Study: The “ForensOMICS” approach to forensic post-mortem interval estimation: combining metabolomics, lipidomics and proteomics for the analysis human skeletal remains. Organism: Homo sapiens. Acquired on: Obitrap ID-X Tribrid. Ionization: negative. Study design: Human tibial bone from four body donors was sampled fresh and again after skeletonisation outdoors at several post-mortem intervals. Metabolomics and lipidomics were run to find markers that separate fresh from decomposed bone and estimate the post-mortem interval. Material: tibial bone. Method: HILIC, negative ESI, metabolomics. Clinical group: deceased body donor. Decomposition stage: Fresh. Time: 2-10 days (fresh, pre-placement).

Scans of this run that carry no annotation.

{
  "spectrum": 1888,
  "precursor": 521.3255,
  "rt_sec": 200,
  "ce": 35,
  "peak_list": [[90.977, 7], [112.985, 100], [154.134, 8], [163.112, 26], [180.911, 16], [180.972, 20], [192.818, 8], [248.898, 33], [248.959, 37], [316.885, 21], [316.947, 18], [359.873, 7], [384.873, 16], [428.063, 8], [460.296, 50], [475.319, 31], [477.393, 20], [498.590, 9], [500.844, 9]]
}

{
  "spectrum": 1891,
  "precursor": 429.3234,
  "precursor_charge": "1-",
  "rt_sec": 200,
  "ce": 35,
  "peak_list": [[67.726, 25], [87.741, 21], [96.960, 27], [126.435, 27], [126.800, 25], [147.294, 38], [147.303, 41], [147.313, 100], [147.322, 33], [147.332, 40], [147.340, 22], [155.441, 27], [164.249, 21], [173.402, 91], [173.411, 92], [198.095, 21], [245.621, 28], [253.192, 21]]
}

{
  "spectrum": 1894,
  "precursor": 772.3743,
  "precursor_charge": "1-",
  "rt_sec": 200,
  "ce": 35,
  "peak_list": [[85.078, 8], [86.928, 8], [94.859, 7], [100.933, 30], [104.927, 15], [115.920, 17], [147.973, 13], [158.975, 47], [267.726, 18], [283.092, 17], [462.284, 72], [527.563, 17], [530.392, 18], [594.381, 100], [726.477, 63]]
}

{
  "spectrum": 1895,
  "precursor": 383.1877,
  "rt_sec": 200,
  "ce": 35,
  "peak_list": [[84.938, 5], [99.925, 13], [100.933, 8], [115.920, 5], [116.928, 42], [178.948, 2], [184.830, 2], [264.874, 2], [339.197, 2], [371.187, 3], [375.423, 2], [383.188, 100]]
}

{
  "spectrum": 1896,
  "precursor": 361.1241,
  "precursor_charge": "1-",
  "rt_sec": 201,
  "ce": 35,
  "peak_list": [[61.988, 100], [68.980, 10], [114.907, 10], [160.961, 9], [293.175, 15], [295.264, 10]]
}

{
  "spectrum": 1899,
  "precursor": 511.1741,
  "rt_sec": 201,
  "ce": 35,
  "peak_list": [[102.956, 19], [170.943, 6], [228.014, 9], [238.931, 12], [260.881, 8], [306.918, 7], [315.062, 23], [333.072, 100], [371.868, 6], [465.169, 69], [483.374, 6]]
}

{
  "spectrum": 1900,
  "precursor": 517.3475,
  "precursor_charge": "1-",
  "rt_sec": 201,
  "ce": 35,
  "peak_list": [[73.955, 25], [102.990, 30], [123.942, 27], [137.061, 36], [180.788, 25], [193.203, 24], [244.887, 97], [292.682, 26], [341.306, 36], [352.149, 37], [419.351, 100]]
}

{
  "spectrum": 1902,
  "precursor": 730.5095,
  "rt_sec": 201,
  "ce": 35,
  "peak_list": [[106.937, 9], [107.146, 12], [151.899, 9], [154.159, 12], [158.975, 14], [192.156, 11], [245.174, 10], [283.265, 49], [284.269, 21], [344.785, 11], [414.801, 11], [462.288, 83], [552.339, 97], [566.183, 11], [594.385, 75], [684.437, 100]]
}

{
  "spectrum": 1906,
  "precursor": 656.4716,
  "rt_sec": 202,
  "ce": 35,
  "peak_list": [[94.963, 98], [140.851, 97], [148.994, 87], [155.878, 88], [167.141, 78], [254.205, 81], [330.810, 87], [370.240, 100]]
}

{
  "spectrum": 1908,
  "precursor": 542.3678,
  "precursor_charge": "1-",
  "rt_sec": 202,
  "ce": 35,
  "peak_list": [[143.296, 14], [147.252, 14], [147.287, 14], [147.296, 17], [147.305, 28], [147.315, 56], [147.325, 13], [147.334, 14], [147.343, 13], [147.490, 14], [152.287, 14], [157.338, 13], [173.408, 100], [185.384, 12], [222.487, 12], [242.516, 12], [286.021, 13], [288.841, 13], [316.062, 12]]
}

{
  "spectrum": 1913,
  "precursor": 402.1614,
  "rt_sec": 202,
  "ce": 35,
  "peak_list": [[84.005, 5], [99.925, 11], [104.954, 7], [118.899, 15], [120.983, 5], [129.975, 7], [135.902, 12], [182.780, 5], [299.886, 6], [366.185, 17], [369.889, 6], [373.437, 5], [385.273, 5], [402.162, 100]]
}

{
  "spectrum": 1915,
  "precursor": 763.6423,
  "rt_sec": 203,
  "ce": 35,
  "peak_list": [[89.863, 3], [90.059, 3], [96.975, 3], [104.851, 5], [136.052, 5], [137.060, 11], [145.850, 4], [151.076, 11], [174.946, 5], [241.977, 5], [283.263, 44], [341.305, 15], [358.135, 6], [361.379, 6], [419.351, 50], [479.373, 9], [609.510, 7], [627.518, 100], [702.970, 5], [707.143, 6], [717.567, 27]]
}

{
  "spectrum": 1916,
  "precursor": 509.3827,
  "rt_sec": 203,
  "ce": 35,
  "peak_list": [[110.954, 29], [177.092, 45], [220.049, 32], [362.152, 32], [445.367, 100]]
}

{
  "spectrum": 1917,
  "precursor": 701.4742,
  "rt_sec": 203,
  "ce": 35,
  "peak_list": [[102.948, 86], [152.023, 86], [174.163, 79], [291.973, 72], [655.338, 100]]
}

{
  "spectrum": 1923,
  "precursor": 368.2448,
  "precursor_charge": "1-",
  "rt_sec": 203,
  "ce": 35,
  "peak_list": [[61.988, 18], [148.951, 11], [156.997, 30], [183.050, 29], [199.044, 25], [224.076, 78], [238.055, 13], [238.092, 16], [246.759, 13], [268.066, 28], [274.200, 12], [296.096, 60], [324.091, 100]]
}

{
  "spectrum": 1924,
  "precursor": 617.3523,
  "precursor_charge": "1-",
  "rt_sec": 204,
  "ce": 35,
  "peak_list": [[76.944, 3], [127.026, 3], [174.955, 15], [273.221, 4], [281.248, 5], [283.263, 74], [284.266, 24], [285.269, 10], [332.932, 4], [335.221, 5], [375.238, 7], [376.239, 6], [413.220, 41], [463.287, 12], [468.842, 4], [480.296, 23], [481.209, 10], [481.298, 100], [524.051, 5], [553.337, 7], [555.316, 8], [571.348, 79]]
}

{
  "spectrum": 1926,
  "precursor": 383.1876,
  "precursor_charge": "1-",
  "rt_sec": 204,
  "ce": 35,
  "peak_list": [[84.938, 4], [99.925, 11], [100.933, 6], [115.920, 4], [116.928, 37], [253.252, 1], [321.188, 1], [339.198, 3], [353.177, 2], [371.188, 2], [383.188, 100]]
}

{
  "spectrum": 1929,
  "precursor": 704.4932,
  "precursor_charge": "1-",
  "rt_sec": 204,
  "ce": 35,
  "peak_list": [[123.031, 100], [341.930, 88], [517.122, 99], [526.894, 93]]
}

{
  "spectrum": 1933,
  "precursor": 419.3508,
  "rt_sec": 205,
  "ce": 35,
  "peak_list": [[101.063, 13], [155.997, 14], [196.205, 14], [283.263, 35], [293.984, 14], [351.250, 31], [357.358, 16], [394.318, 17], [419.352, 100]]
}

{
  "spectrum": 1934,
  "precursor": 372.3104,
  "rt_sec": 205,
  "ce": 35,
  "peak_list": [[78.026, 95], [82.085, 88], [134.071, 84], [137.169, 89], [194.175, 86], [343.862, 98], [368.732, 100]]
}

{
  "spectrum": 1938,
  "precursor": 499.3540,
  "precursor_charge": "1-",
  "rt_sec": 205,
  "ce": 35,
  "peak_list": [[106.940, 59], [117.129, 65], [275.743, 54], [321.342, 62], [385.188, 100], [395.996, 69], [453.345, 73]]
}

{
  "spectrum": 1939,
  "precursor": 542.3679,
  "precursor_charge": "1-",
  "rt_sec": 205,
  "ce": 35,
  "peak_list": [[100.860, 100], [213.162, 88], [275.941, 91], [306.679, 86], [496.294, 97]]
}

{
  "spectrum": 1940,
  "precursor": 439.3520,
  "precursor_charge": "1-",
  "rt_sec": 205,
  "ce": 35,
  "peak_list": [[98.036, 25], [129.103, 35], [142.935, 23], [172.014, 21], [175.087, 31], [260.265, 25], [312.063, 24], [374.208, 24], [393.347, 100]]
}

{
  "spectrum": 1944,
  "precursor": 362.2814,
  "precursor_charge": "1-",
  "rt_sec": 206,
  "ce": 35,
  "peak_list": [[61.988, 100], [123.135, 36], [212.930, 31], [222.006, 38]]
}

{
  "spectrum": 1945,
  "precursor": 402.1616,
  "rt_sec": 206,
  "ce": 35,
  "peak_list": [[99.925, 22], [118.899, 14], [129.975, 24], [176.094, 10], [211.070, 11], [310.318, 12], [314.017, 11], [366.185, 25], [402.162, 100]]
}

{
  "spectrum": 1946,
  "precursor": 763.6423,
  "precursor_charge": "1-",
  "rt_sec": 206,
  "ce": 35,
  "peak_list": [[95.117, 4], [114.992, 5], [141.027, 7], [154.037, 7], [158.855, 7], [283.262, 14], [299.283, 8], [319.271, 8], [418.289, 8], [419.351, 17], [426.321, 9], [479.368, 9], [627.518, 100], [717.569, 44], [737.722, 8]]
}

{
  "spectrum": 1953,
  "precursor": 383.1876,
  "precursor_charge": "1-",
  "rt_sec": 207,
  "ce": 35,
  "peak_list": [[84.938, 4], [99.925, 11], [100.933, 7], [115.920, 4], [116.928, 36], [201.761, 1], [253.253, 1], [321.187, 1], [339.197, 3], [353.176, 2], [371.188, 2], [383.188, 100]]
}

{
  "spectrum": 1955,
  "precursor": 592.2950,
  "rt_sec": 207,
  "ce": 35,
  "peak_list": [[196.909, 17], [251.999, 18], [263.312, 14], [283.263, 31], [331.725, 14], [335.102, 13], [488.246, 29], [548.304, 29], [567.107, 15], [592.295, 100]]
}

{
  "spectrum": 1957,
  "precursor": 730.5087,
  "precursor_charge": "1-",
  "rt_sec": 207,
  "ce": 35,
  "peak_list": [[83.883, 8], [149.010, 10], [158.976, 11], [165.041, 23], [166.161, 7], [223.029, 8], [259.745, 8], [260.113, 7], [283.265, 20], [284.268, 25], [375.239, 10], [380.026, 8], [447.278, 15], [462.288, 85], [552.339, 68], [587.606, 7], [594.385, 58], [605.360, 9], [653.331, 8], [679.431, 8], [684.436, 100]]
}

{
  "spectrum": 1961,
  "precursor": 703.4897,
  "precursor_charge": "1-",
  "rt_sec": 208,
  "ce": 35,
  "peak_list": [[146.505, 8], [173.405, 100], [185.883, 9], [233.300, 7], [349.028, 8], [487.600, 8]]
}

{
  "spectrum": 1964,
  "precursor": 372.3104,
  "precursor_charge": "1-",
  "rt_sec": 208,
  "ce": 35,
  "peak_list": [[69.179, 15], [89.939, 13], [90.383, 15], [143.440, 14], [146.579, 15], [149.381, 15], [173.401, 57], [173.410, 100], [182.327, 13], [183.248, 15], [216.973, 16], [286.361, 19]]
}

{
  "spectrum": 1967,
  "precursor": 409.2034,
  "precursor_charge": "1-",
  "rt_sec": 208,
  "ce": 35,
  "peak_list": [[99.925, 14], [116.928, 41], [193.851, 5], [193.902, 5], [209.793, 5], [213.786, 5], [250.313, 5], [273.706, 5], [281.207, 5], [297.699, 5], [409.203, 100]]
}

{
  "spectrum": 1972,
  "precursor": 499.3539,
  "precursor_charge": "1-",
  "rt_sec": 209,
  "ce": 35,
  "peak_list": [[125.909, 71], [128.911, 76], [145.096, 74], [151.971, 61], [158.978, 100], [179.924, 70], [226.962, 76], [318.254, 77], [385.323, 82], [463.277, 66]]
}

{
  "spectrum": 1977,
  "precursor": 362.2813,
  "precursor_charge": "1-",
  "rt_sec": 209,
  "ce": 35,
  "peak_list": [[61.988, 100], [88.966, 72], [96.955, 61], [144.983, 55], [214.168, 67], [326.663, 65]]
}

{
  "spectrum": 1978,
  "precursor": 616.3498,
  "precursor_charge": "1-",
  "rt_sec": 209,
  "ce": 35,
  "peak_list": [[99.054, 8], [104.048, 6], [114.063, 7], [120.850, 7], [135.831, 7], [174.955, 11], [226.935, 8], [256.215, 8], [283.263, 20], [376.240, 16], [413.221, 13], [480.295, 28], [481.072, 8], [481.298, 100], [571.348, 82]]
}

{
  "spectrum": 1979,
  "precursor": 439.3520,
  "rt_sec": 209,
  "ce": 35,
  "peak_list": [[65.894, 82], [74.950, 83], [77.951, 83], [106.013, 81], [107.849, 83], [166.924, 100], [259.316, 75], [260.836, 73], [287.684, 83], [301.807, 84], [393.129, 91], [409.098, 74]]
}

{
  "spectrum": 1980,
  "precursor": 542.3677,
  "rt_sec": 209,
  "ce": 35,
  "peak_list": [[324.759, 88], [369.713, 91], [373.950, 93], [422.198, 100], [442.002, 93], [534.903, 95]]
}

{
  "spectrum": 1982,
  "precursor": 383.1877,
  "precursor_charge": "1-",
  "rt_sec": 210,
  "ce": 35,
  "peak_list": [[99.925, 13], [100.933, 6], [115.920, 5], [116.928, 35], [116.950, 5], [171.884, 5], [178.897, 4], [213.906, 4], [222.149, 4], [345.400, 5], [383.188, 100]]
}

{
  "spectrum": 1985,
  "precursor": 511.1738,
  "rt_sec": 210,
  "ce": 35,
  "peak_list": [[102.956, 39], [106.036, 11], [112.985, 16], [139.068, 13], [170.989, 11], [238.931, 25], [249.819, 13], [302.280, 11], [306.855, 10], [315.061, 42], [333.072, 100], [421.462, 11], [465.169, 90], [468.987, 12], [502.789, 12]]
}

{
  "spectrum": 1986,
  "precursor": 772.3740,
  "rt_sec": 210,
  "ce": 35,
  "peak_list": [[88.902, 11], [96.906, 14], [100.933, 46], [115.920, 20], [118.993, 18], [120.840, 15], [126.078, 15], [133.104, 20], [153.853, 16], [158.974, 73], [181.066, 19], [198.874, 25], [225.832, 23], [240.066, 25], [462.285, 70], [501.436, 26], [539.046, 24], [594.381, 100], [726.478, 100]]
}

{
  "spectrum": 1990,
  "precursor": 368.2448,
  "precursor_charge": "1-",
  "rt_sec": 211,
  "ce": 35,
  "peak_list": [[156.998, 13], [179.019, 8], [181.034, 10], [183.050, 25], [199.044, 37], [224.076, 55], [226.020, 7], [266.013, 12], [268.066, 13], [296.096, 48], [324.092, 100], [349.369, 7], [350.205, 7], [365.716, 7]]
}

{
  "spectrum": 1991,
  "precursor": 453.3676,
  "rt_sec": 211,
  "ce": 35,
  "peak_list": [[109.139, 5], [112.985, 100], [173.997, 5], [180.116, 5], [180.912, 16], [180.921, 5], [180.972, 26], [181.047, 5], [248.899, 28], [248.959, 31], [251.843, 5], [279.785, 6], [283.275, 6], [316.887, 16], [407.362, 10], [433.516, 5]]
}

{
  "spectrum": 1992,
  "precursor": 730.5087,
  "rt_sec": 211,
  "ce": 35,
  "peak_list": [[91.022, 26], [93.001, 5], [100.934, 11], [106.952, 3], [107.883, 3], [115.921, 4], [149.010, 28], [153.172, 4], [158.976, 9], [165.041, 100], [166.041, 13], [223.029, 20], [224.029, 12], [239.060, 14], [297.045, 4], [313.079, 4], [319.041, 4], [366.373, 3], [394.199, 3], [444.751, 3], [462.288, 19], [552.339, 23], [594.385, 17], [684.435, 23]]
}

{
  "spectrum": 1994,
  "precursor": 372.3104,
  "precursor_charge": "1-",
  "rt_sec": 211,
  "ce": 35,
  "peak_list": [[86.932, 89], [106.022, 83], [108.045, 96], [211.877, 100], [366.048, 96]]
}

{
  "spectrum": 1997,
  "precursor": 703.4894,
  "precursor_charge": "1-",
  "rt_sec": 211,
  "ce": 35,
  "peak_list": [[97.585, 14], [122.456, 19], [147.255, 13], [147.264, 19], [147.291, 27], [147.299, 35], [147.309, 53], [147.319, 37], [147.328, 26], [147.337, 19], [173.408, 100], [195.391, 16], [226.439, 16], [263.906, 18], [524.377, 16], [546.433, 16]]
}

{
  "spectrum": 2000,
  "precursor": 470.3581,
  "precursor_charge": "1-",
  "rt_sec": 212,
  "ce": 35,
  "peak_list": [[79.933, 36], [80.082, 34], [101.945, 36], [105.010, 32], [123.912, 47], [129.975, 100], [239.267, 39], [359.893, 48], [369.166, 40], [424.124, 38], [431.758, 42], [456.514, 46], [456.558, 37]]
}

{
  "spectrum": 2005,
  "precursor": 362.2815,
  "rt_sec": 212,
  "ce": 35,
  "peak_list": [[61.988, 100], [63.063, 36], [90.942, 38], [115.007, 38], [122.948, 42], [153.168, 39], [225.179, 44], [238.092, 43]]
}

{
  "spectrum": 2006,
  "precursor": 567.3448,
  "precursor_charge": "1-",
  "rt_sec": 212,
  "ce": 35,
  "peak_list": [[78.078, 12], [79.870, 12], [100.933, 100], [115.920, 33], [116.003, 11], [148.957, 12], [158.975, 86], [173.082, 11], [411.241, 12], [442.886, 13]]
}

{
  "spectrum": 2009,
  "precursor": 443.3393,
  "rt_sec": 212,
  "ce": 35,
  "peak_list": [[102.956, 100], [170.944, 41], [173.967, 30], [238.931, 45], [260.881, 72], [328.867, 43]]
}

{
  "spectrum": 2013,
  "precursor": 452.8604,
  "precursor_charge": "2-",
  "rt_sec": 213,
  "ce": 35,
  "peak_list": [[112.905, 4], [112.985, 100], [122.444, 4], [123.111, 4], [123.473, 4], [127.817, 4], [137.872, 5], [141.849, 5], [146.599, 5], [148.167, 4], [149.841, 5], [173.403, 36], [173.412, 10], [180.912, 13], [180.972, 30], [183.979, 7], [223.615, 5], [248.898, 37], [248.959, 56], [250.187, 6], [265.410, 6], [316.886, 22], [316.946, 14], [338.877, 7], [347.590, 6], [384.872, 10], [406.350, 22], [768.466, 6]]
}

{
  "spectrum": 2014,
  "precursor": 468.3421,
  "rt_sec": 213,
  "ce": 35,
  "peak_list": [[104.975, 59], [119.007, 50], [219.082, 51], [240.243, 52], [283.262, 100]]
}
